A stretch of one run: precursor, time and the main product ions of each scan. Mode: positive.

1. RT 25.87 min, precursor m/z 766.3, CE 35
```
550.2  17
551.3  17
576.1  28
577.1  32
608.1  49
609.1  50
705.1  12
716.2  17
733.1  68
734.2  100
```

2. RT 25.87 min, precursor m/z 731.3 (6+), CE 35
```
693.4  21
709.7  13
793.8  14
799.2  67
822.6  17
826.3  49
828.4  19
831.9  100
838.3  14
998.6  14
```

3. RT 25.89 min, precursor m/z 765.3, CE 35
```
550.1  21
576.1  43
594.0  9
608.2  64
697.1  9
705.1  8
715.1  17
729.1  12
733.2  100
747.2  9
```

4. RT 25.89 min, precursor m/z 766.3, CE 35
```
550.3  21
551.3  15
576.2  35
577.1  35
608.1  62
609.1  50
715.1  13
716.2  17
733.2  80
734.2  100
```

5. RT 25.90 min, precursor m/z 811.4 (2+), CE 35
```
666.5  17
680.3  65
722.8  12
728.1  9
736.8  100
737.4  35
788.5  26
793.7  11
1165.6  19
1222.5  10
```

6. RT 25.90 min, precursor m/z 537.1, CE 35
```
347.2  16
361.1  100
```

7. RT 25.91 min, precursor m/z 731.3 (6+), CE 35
```
693.3  15
793.7  11
795.7  13
799.3  38
822.9  18
824.6  9
826.1  32
826.8  13
828.3  17
831.9  100
```

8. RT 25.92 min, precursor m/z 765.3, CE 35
```
550.2  20
576.1  44
593.9  8
608.2  58
697.1  8
705.2  11
715.2  18
729.2  12
733.1  100
747.1  10
```

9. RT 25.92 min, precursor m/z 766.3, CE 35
```
550.1  12
551.1  17
576.2  21
577.1  35
608.1  31
609.1  48
716.2  15
730.2  13
733.2  31
734.1  100
```

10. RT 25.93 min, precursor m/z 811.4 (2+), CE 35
```
666.2  11
680.4  48
722.7  9
736.9  100
788.5  17
793.7  10
1066.5  5
1164.5  6
1165.5  15
1222.6  8
```

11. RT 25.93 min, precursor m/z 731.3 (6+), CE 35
```
688.7  19
693.5  14
709.5  10
799.4  50
822.7  21
826.3  49
828.6  10
831.9  100
838.7  14
998.9  9
```

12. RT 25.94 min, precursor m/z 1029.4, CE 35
```
990.3  50
995.9  71
998.3  54
999.5  33
1001.3  72
1002.2  54
1005.2  49
1007.2  36
1008.2  100
1010.3  37
```

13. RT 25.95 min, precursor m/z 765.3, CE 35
```
550.2  20
576.2  45
608.1  63
673.2  7
697.2  10
705.0  10
715.1  16
729.1  12
733.2  100
747.0  11
```

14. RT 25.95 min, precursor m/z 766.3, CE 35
```
550.2  18
551.2  17
576.1  33
577.2  37
608.1  47
609.1  52
716.2  17
730.2  13
733.2  64
734.2  100
```

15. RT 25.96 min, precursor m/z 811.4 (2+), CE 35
```
666.2  16
680.1  46
681.0  17
723.0  18
736.8  100
737.5  27
788.5  28
1164.7  7
1165.5  21
1222.6  11
```

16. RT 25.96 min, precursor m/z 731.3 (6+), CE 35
```
688.9  12
693.4  13
793.8  11
795.7  21
799.3  65
822.5  14
826.2  62
828.3  20
831.9  100
950.5  17
```

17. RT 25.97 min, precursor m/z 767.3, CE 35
```
552.2  22
577.1  20
578.2  48
609.1  23
610.1  62
717.1  22
731.1  18
734.7  60
735.3  100
749.2  19
```

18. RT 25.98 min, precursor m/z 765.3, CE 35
```
550.2  19
576.2  39
608.2  60
689.2  9
697.2  9
705.2  9
715.0  18
729.1  12
733.2  100
747.1  10
```

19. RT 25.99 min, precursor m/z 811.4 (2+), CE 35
```
666.2  10
680.3  42
681.0  13
723.0  18
728.1  6
736.9  100
788.3  13
789.0  7
793.6  7
1165.5  13
```

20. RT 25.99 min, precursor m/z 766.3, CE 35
```
551.2  19
576.3  14
577.1  37
609.1  54
706.1  13
716.2  22
730.1  14
733.4  13
734.1  100
748.0  12
```

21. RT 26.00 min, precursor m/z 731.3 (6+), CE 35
```
693.2  14
793.6  23
795.9  18
799.3  57
822.8  28
826.3  72
828.2  30
831.9  100
838.6  12
998.7  11
```

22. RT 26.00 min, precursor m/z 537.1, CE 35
```
361.1  100
```

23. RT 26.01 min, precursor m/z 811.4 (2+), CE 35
```
666.2  16
680.2  56
680.9  13
722.8  17
736.8  100
737.5  25
788.2  16
1164.5  12
1165.6  18
1222.6  12
```

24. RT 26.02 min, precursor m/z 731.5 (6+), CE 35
```
693.3  28
709.2  17
790.0  14
793.8  34
799.2  75
799.8  25
822.8  17
826.3  86
828.1  18
831.8  100
```

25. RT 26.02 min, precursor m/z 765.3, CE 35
```
550.2  20
576.1  39
608.2  67
689.2  6
697.2  9
705.2  11
715.2  15
729.1  13
733.1  100
747.1  8
```

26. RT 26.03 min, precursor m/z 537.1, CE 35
```
361.1  100
```

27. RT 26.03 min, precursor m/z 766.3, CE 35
```
551.2  16
577.2  37
608.1  13
609.2  49
698.1  7
706.2  10
716.1  17
730.0  10
734.2  100
748.2  14
```

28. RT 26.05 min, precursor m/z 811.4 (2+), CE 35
```
666.3  9
680.4  62
723.0  15
736.4  18
737.0  100
788.3  15
788.9  7
793.8  13
1066.6  8
1165.5  16
```

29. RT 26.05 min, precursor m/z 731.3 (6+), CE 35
```
693.1  14
709.5  22
793.7  23
799.2  43
822.7  38
826.3  70
828.4  30
832.0  100
838.8  17
999.0  13
```

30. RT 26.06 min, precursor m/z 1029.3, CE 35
```
960.3  28
965.8  22
990.4  66
993.1  14
995.7  100
1001.3  91
1008.2  22
1010.2  16
1012.8  26
1014.8  30
```

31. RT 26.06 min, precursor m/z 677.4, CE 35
```
285.3  12
335.4  3
393.3  15
411.3  100
429.3  59
615.1  5
615.9  4
627.3  7
645.4  3
659.3  12
```

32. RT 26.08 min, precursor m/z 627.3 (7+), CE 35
```
608.4  30
661.7  35
666.3  91
688.7  98
690.7  19
693.4  82
699.0  17
793.9  27
795.5  17
799.3  100
```

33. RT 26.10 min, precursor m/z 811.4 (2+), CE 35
```
666.1  13
680.3  43
681.0  12
722.8  9
736.9  100
788.5  20
793.6  8
1066.5  8
1165.6  17
1222.6  7
```

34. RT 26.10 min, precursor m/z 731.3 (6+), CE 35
```
693.3  19
793.6  13
795.8  15
799.2  36
822.8  22
826.4  50
828.3  14
831.9  100
950.2  10
998.6  15
```

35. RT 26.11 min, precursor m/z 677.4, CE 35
```
285.1  13
375.2  6
393.3  17
411.4  100
429.3  73
615.2  11
641.3  3
645.1  12
656.1  5
659.2  22
```

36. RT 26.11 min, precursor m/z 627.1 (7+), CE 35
```
229.2  17
608.3  16
661.6  49
666.2  65
685.8  22
688.8  100
690.3  22
693.5  91
793.7  23
799.3  68
```

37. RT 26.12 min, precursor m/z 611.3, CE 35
```
361.2  47
362.2  49
363.2  67
397.2  35
398.2  61
399.2  83
448.1  23
449.2  74
450.3  100
579.4  41
```

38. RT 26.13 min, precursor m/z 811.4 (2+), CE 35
```
666.5  13
680.2  50
680.9  19
723.0  16
728.2  9
736.7  100
737.4  30
788.6  25
1164.5  9
1165.5  20
```

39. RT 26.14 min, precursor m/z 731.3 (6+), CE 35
```
693.3  15
709.6  13
793.7  12
799.3  52
822.8  25
826.3  54
828.3  13
831.9  100
950.0  10
998.8  12
```

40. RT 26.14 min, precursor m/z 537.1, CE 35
```
361.1  100
```

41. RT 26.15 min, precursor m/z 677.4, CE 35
```
251.4  18
285.2  37
393.5  8
396.0  7
411.2  100
429.4  72
572.8  10
605.3  7
645.3  24
659.1  32
```

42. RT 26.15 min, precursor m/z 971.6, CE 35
```
607.1  57
795.2  43
838.0  88
882.6  39
884.8  54
907.7  78
910.2  49
933.5  39
935.1  100
957.3  59
```

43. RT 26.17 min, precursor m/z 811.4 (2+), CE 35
```
666.1  16
680.2  59
681.0  13
722.8  12
736.8  100
737.4  30
788.5  22
793.5  11
1164.8  11
1165.6  15
```

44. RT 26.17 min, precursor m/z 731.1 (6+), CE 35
```
693.4  19
793.7  14
795.3  10
799.3  38
822.6  13
823.3  9
826.4  52
828.3  18
831.9  100
838.6  9
```

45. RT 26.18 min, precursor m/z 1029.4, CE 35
```
989.8  34
990.7  28
995.7  78
1000.8  41
1001.6  29
1005.3  58
1007.6  100
1008.6  31
1010.4  41
1014.4  53
```

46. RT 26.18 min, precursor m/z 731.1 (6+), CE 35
```
693.3  32
793.6  34
795.5  17
799.2  44
822.8  17
826.2  73
828.3  27
831.7  100
991.0  17
998.6  16
```

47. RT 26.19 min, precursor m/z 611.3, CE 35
```
361.1  25
362.1  17
363.1  31
397.2  35
398.2  63
399.2  98
448.2  22
449.2  77
450.2  100
579.3  45
```

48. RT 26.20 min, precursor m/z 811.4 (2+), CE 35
```
666.3  8
680.4  44
722.7  10
723.4  6
736.9  100
788.5  19
793.6  8
1164.5  6
1165.5  17
1222.5  9
```

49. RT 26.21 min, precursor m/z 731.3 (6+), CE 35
```
693.4  10
709.6  12
793.7  18
795.8  16
799.2  49
822.8  14
826.3  61
828.3  19
831.9  100
838.8  18
```

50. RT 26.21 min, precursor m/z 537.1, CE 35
```
361.1  100
```

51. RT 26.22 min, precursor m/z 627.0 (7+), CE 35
```
661.5  57
666.2  86
688.8  83
692.6  21
693.3  81
699.2  30
772.0  16
793.7  20
795.5  30
799.2  100
```

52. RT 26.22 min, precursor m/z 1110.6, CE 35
```
1019.2  65
1022.8  67
1030.5  77
1041.2  80
1052.4  67
1060.0  100
1066.5  96
1075.2  76
1076.4  62
1091.7  81
```

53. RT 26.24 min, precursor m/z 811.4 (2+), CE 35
```
666.2  13
680.4  60
722.8  15
736.3  16
737.0  100
788.6  21
793.4  7
1066.5  11
1164.5  9
1165.5  21
```

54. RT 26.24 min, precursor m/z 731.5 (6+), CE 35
```
709.6  15
793.7  25
795.7  16
799.3  55
822.6  15
826.3  25
828.4  19
831.4  14
832.1  100
838.7  15
```

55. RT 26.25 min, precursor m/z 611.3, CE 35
```
363.2  11
366.3  15
397.2  48
398.3  82
399.2  91
437.1  12
448.3  26
449.2  89
450.3  100
579.2  43
```

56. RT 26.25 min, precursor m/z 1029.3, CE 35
```
987.3  50
995.6  90
997.8  34
1000.9  100
1002.6  43
1005.1  29
1007.5  42
1008.3  30
1010.0  36
1012.6  49
```

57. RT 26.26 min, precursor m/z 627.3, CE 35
```
229.2  100
549.3  54
557.8  64
559.1  58
572.9  61
581.5  57
587.9  88
590.7  93
594.7  78
597.4  93
```

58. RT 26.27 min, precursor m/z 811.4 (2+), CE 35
```
666.2  15
679.9  19
680.5  52
722.7  16
736.6  39
737.2  100
788.3  17
793.6  11
1164.6  11
1165.6  21
```

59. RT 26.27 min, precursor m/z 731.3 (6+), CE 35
```
693.2  15
793.7  16
795.6  16
799.2  36
822.6  25
826.4  64
828.0  18
831.8  100
839.0  13
950.4  16
```

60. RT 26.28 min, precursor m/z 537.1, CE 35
```
361.1  100
```

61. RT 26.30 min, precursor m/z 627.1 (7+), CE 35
```
608.5  15
658.6  16
661.6  52
663.5  19
666.1  82
688.8  81
693.6  100
793.3  22
799.3  95
838.5  18
```

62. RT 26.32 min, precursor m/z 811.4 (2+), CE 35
```
666.4  13
680.2  48
680.9  15
722.7  14
728.0  8
736.7  100
737.5  26
788.3  16
1164.5  10
1165.5  15
```

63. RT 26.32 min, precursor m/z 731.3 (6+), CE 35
```
693.5  21
793.5  11
795.6  11
799.3  45
822.8  22
826.3  58
828.2  17
831.9  100
838.9  10
850.0  11
```

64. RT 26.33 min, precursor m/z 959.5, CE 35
```
611.2  39
644.3  19
652.6  29
730.2  23
791.8  52
797.3  42
894.1  38
896.0  74
925.4  100
927.3  28
```

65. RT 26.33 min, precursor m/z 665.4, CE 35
```
221.2  46
453.4  34
515.4  75
600.9  42
621.2  52
629.2  71
633.2  100
636.0  60
646.9  61
651.9  58
```

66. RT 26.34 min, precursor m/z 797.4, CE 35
```
392.3  45
703.2  69
709.9  89
737.4  76
750.6  91
764.2  56
765.2  66
766.9  54
779.4  100
780.9  58
```

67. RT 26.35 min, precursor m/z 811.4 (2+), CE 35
```
666.3  11
679.9  17
680.6  44
722.8  12
736.9  100
788.3  13
789.0  8
793.7  6
1165.5  16
1222.6  7
```

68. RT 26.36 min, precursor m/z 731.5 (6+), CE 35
```
688.7  27
693.8  24
709.7  21
793.6  20
799.0  51
799.7  28
822.8  27
826.3  100
831.9  92
838.6  17
```

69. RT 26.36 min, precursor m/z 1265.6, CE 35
```
996.6  5
1226.8  100
```

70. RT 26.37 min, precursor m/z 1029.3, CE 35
```
988.4  50
990.0  87
991.5  37
995.3  52
998.1  37
1000.7  67
1005.1  53
1008.0  88
1010.6  100
1014.5  32
```

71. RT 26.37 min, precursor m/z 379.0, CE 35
```
310.0  31
311.1  100
```

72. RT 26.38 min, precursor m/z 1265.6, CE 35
```
624.5  13
979.2  72
1113.8  82
1215.1  50
1215.8  10
1236.6  100
```

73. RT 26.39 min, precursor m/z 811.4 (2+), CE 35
```
666.2  13
680.4  63
722.8  14
736.4  36
737.1  100
788.3  16
789.0  8
793.9  9
1164.5  10
1165.4  16
```

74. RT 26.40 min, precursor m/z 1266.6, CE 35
```
380.4  59
545.6  38
641.0  14
818.4  17
1031.3  6
1095.3  67
1110.4  92
1138.0  23
1140.8  31
1247.2  100
```

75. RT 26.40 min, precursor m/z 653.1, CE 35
```
330.2  11
345.1  100
498.4  3
521.0  24
586.7  3
```

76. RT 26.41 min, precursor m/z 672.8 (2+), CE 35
```
376.2  23
502.3  22
575.8  25
607.5  39
623.4  40
654.5  67
655.2  24
785.0  100
826.0  26
859.2  22
```

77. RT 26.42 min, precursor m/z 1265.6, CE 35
```
1232.0  48
1244.6  100
1245.2  29
```

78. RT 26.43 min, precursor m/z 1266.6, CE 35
```
515.3  14
826.2  8
850.5  13
867.3  11
1110.6  100
1161.1  13
1207.9  17
1235.3  16
1242.7  33
1249.6  41
```

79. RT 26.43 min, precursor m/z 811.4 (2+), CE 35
```
666.2  12
680.2  48
681.0  13
723.0  19
728.3  10
736.8  100
737.5  32
788.5  21
1164.5  8
1165.5  19
```

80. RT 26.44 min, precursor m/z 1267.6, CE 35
```
752.5  8
768.3  4
811.1  24
1127.4  15
1135.6  12
1200.1  100
1228.0  38
```

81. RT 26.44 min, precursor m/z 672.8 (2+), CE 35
```
621.1  31
623.2  23
628.3  22
629.6  25
639.8  60
653.1  31
655.3  26
713.7  100
737.5  41
872.2  63
```

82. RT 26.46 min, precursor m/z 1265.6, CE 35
```
689.5  24
810.4  33
898.4  15
975.5  24
1012.4  39
1109.6  100
1111.2  20
1118.8  22
1121.6  28
1251.4  35
```

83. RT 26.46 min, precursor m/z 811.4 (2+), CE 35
```
666.2  16
680.2  47
680.9  19
722.8  16
736.8  100
737.5  33
788.5  23
794.0  9
1165.5  19
1222.5  11
```

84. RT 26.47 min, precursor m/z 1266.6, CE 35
```
418.7  40
455.1  42
631.7  73
688.2  38
888.2  99
1012.8  95
1137.5  49
1154.3  72
1229.3  99
1233.1  100
```

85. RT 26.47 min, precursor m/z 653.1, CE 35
```
330.2  10
345.1  100
521.1  24
586.6  3
```

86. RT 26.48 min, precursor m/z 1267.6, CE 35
```
810.3  51
1101.4  29
1229.9  100
1247.8  64
```

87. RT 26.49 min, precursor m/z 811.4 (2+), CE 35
```
666.2  15
680.2  59
681.0  18
723.1  16
736.8  100
737.5  34
788.5  29
793.7  11
1165.5  23
1222.6  10
```

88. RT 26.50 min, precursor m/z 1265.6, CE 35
```
793.2  4
866.5  5
971.0  36
1074.1  23
1109.6  100
1110.3  8
1123.6  24
1183.8  25
1242.7  2
1249.6  7
```

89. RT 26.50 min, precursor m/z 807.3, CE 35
```
490.0  3
613.2  37
645.1  22
652.2  5
684.2  6
775.2  100
```

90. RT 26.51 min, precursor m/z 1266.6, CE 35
```
517.2  20
644.6  14
730.4  17
1110.4  100
1120.3  34
1186.5  33
1217.0  76
1228.2  60
1247.6  50
1248.9  37
```

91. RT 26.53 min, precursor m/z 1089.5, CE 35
```
406.3  24
573.3  26
613.0  19
735.5  27
752.1  48
872.5  25
926.1  24
927.2  100
988.7  60
1068.4  18
```

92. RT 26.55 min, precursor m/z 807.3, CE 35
```
613.1  32
645.2  15
652.2  5
684.2  6
775.2  100
```

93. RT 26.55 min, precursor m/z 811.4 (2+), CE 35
```
666.3  15
679.8  11
680.5  57
723.0  14
728.0  9
736.8  100
737.5  30
788.5  20
1164.5  10
1165.5  17
```

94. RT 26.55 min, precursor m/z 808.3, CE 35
```
491.1  2
613.2  8
614.2  31
645.3  3
646.2  12
653.3  4
685.2  5
731.5  3
775.6  12
776.2  100
```

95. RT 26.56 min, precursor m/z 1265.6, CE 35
```
382.6  17
567.3  39
882.6  52
898.5  37
951.7  14
952.6  35
1069.4  31
1109.7  18
1193.4  40
1206.7  100
```

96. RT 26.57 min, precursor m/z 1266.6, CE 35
```
531.4  23
665.3  22
705.0  14
888.6  33
891.6  20
1152.7  21
1231.1  18
1244.0  67
1245.1  41
1250.1  100
```

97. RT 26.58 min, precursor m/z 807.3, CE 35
```
613.2  36
645.1  14
652.1  5
684.2  5
775.2  100
```

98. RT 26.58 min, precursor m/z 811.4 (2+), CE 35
```
666.2  18
680.2  72
681.0  14
722.8  15
736.7  100
737.4  43
788.5  28
794.1  12
1066.5  10
1165.5  21
```

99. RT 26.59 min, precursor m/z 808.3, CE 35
```
613.2  6
614.3  30
627.2  2
645.5  3
646.2  11
653.3  4
685.2  5
731.4  2
758.2  2
776.2  100
```

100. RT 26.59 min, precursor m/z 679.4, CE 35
```
464.2  16
508.1  13
519.2  12
522.1  15
524.4  8
611.3  8
612.3  14
629.3  17
647.3  100
661.1  11
```

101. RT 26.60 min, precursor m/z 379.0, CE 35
```
310.0  31
311.0  100
```

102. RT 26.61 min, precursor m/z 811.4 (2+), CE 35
```
666.1  16
680.2  57
681.0  16
722.8  12
736.7  100
737.4  36
788.3  20
793.7  10
1164.5  11
1165.5  21
```

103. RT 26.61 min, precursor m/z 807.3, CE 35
```
612.7  3
613.3  29
645.2  13
652.2  5
684.1  5
775.2  100
```

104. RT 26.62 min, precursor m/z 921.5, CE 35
```
271.2  10
476.1  11
545.1  15
577.2  24
669.5  30
847.4  10
858.6  100
903.6  33
904.5  17
909.2  21
```

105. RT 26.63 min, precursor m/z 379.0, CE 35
```
310.1  42
311.1  100
```

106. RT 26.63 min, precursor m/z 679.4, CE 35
```
490.2  25
517.4  12
522.0  17
561.2  23
608.7  20
611.9  11
629.1  20
643.4  21
647.3  100
661.3  21
```

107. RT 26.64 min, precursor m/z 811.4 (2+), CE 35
```
666.4  18
680.3  59
723.0  18
736.4  22
737.0  100
788.2  15
788.9  8
793.6  9
1164.5  10
1165.5  17
```

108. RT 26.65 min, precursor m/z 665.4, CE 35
```
253.5  51
330.2  35
345.6  38
357.1  54
361.0  39
471.0  43
590.2  47
628.9  56
633.4  100
647.8  47
```

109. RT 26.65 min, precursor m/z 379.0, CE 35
```
310.0  35
311.0  100
```

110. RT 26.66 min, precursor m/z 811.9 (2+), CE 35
```
666.7  11
680.2  24
680.9  43
723.5  13
736.6  31
737.4  100
788.8  18
794.2  11
1165.6  11
1166.6  14
```

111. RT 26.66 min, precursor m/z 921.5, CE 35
```
553.1  46
677.6  17
700.1  22
767.4  40
770.3  27
821.4  40
850.0  100
885.1  88
903.1  31
```

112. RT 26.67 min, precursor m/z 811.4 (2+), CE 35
```
666.1  15
680.2  63
681.0  18
723.0  18
736.7  100
737.6  37
788.5  27
1066.5  12
1164.6  11
1165.6  22
```

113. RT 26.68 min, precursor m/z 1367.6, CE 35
```
1007.3  100
1297.7  53
```

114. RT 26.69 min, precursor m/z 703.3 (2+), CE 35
```
452.1  37
498.1  32
527.2  64
549.1  83
564.1  63
637.2  100
681.1  29
849.2  39
1127.1  34
1273.2  45
```

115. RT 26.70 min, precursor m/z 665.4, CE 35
```
407.3  17
425.1  19
471.1  100
557.3  27
570.1  17
584.2  20
628.8  49
633.5  19
642.2  31
647.2  48
```

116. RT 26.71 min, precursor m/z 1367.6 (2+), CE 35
```
953.6  100
1475.0  50
1501.2  88
```

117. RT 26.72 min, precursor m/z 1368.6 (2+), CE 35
```
1044.1  100
```

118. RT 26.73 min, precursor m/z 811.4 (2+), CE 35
```
666.2  17
680.2  51
680.9  18
722.8  15
736.7  100
737.5  25
788.4  14
793.6  10
1164.6  9
1165.5  18
```

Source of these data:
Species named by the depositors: Spinacia oleracea
MS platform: LTQ-FT (Thermo Fisher Scientific)
Sample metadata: tissue: leaf; organism: Spinacia oleracea; cultivar: Wasesaradaakari
Data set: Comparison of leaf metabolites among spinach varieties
